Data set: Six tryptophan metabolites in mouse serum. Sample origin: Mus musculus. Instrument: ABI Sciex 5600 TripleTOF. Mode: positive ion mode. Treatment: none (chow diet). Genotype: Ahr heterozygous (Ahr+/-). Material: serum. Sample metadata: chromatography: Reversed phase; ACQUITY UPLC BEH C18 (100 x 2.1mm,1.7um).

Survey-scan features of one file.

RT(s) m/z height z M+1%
746 303.2169 1.9e4 - -
746 536.3344 3.4e3 1 26
746 237.1482 2.6e3 - -
746 409.1617 2.3e3 - -
746 558.3166 2.1e3 1 32
746 359.1359 1.2e3 - -
749 437.2163 1.1e3 - -
754 616.1764 2.8e3 - -
754 281.1724 1.2e3 - -
756 229.1430 1.5e3 - -
762 367.2093 5.0e3 - -
764 370.2958 6.7e3 1 19
764 311.1841 3.6e3 - -
764 585.3378 3.6e3 - -
764 393.2861 3.2e3 - -
764 524.2773 2.8e3 1 29
764 394.2943 2.7e3 - -
764 606.3163 2.4e3 1 32
764 241.1804 1.3e3 - -
767 437.1935 1.8e4 - -
767 560.3345 1.7e4 1 29
767 415.2117 9.5e3 - -
767 582.3168 4.3e3 1 36
767 500.2766 2.1e3 - -
767 542.3224 2.1e3 - -
769 241.1409 1.3e3 - -
769 307.2632 1.1e3 1 27
772 378.2401 8.6e3 1 19
772 417.2477 1.5e3 - -
774 431.2638 4.2e4 - -
774 339.2142 5.7e3 1 17
774 476.3218 2.9e3 - -
774 299.2220 2.5e3 - -
774 448.2903 2.4e3 - -
774 586.3520 1.6e3 - -
774 433.2704 1.5e3 - -
777 562.3493 3.8e3 1 34
777 584.3309 1.6e3 - -
780 211.1325 2.3e3 - -
782 372.3108 2.5e4 - -
782 295.1890 1.7e3 - -
785 415.2106 1.6e5 1 39
785 437.1932 1.1e5 1 30
785 461.2740 5.5e4 1 2
785 460.2693 4.5e4 - -
785 851.3971 4.0e4 1 50
785 432.2379 1.9e4 - -
785 453.1685 3.2e3 1 24
785 236.0698 1.6e3 - -
785 281.1389 1.6e3 - -
785 135.0800 1.1e3 - -
787 195.1013 3.2e3 - -
787 337.2363 2.6e3 - -
787 167.0702 1.9e3 - -
787 588.3642 1.5e3 - -
793 516.3077 1.4e3 - -
795 492.3082 3.8e3 1 22
798 353.2301 5.5e3 - -
798 313.2371 3.7e3 - -
798 337.1051 3.1e3 - -
803 380.2567 6.3e4 - -
806 357.2793 7.1e4 1 25
806 810.5963 6.3e3 1 40
806 834.5955 5.1e3 - -
806 785.5895 4.5e3 1 56
806 772.5480 3.8e3 - -
806 835.6643 3.4e3 - -
808 468.3082 1.5e5 1 21
808 476.2778 2.3e3 - -
808 457.3327 1.5e3 - -
811 542.3229 6.4e5 1 33
811 564.3062 6.7e4 1 28
811 500.2764 1.9e4 1 34
811 726.4137 1.2e3 - -
813 518.3239 6.7e4 1 28
813 566.3208 7.7e3 - -
813 522.3553 1.8e3 - -
813 772.6193 1.7e3 1 50
813 730.5891 1.5e3 - -
813 800.6679 1.5e3 - -
813 878.5694 1.4e3 - -
813 593.3687 1.2e3 - -
816 788.6159 3.6e4 - -
816 812.6154 3.1e4 - -
816 540.3059 9.9e3 - -
816 398.3406 5.5e3 1 20
816 730.5367 3.5e3 - -
816 506.3249 2.9e3 - -
816 780.5530 2.1e3 - -
816 726.5579 1.5e3 - -
816 790.5650 1.5e3 - -
816 665.4434 1.3e3 - -
816 407.8482 1.3e3 - -
816 796.6201 1.2e3 - -
819 813.6810 2.7e4 1 46
819 534.3161 7.2e3 - -
819 835.6006 3.2e3 - -
819 538.4231 2.6e3 1 42
819 838.6286 1.4e3 - -
819 435.3055 1.2e3 2 67
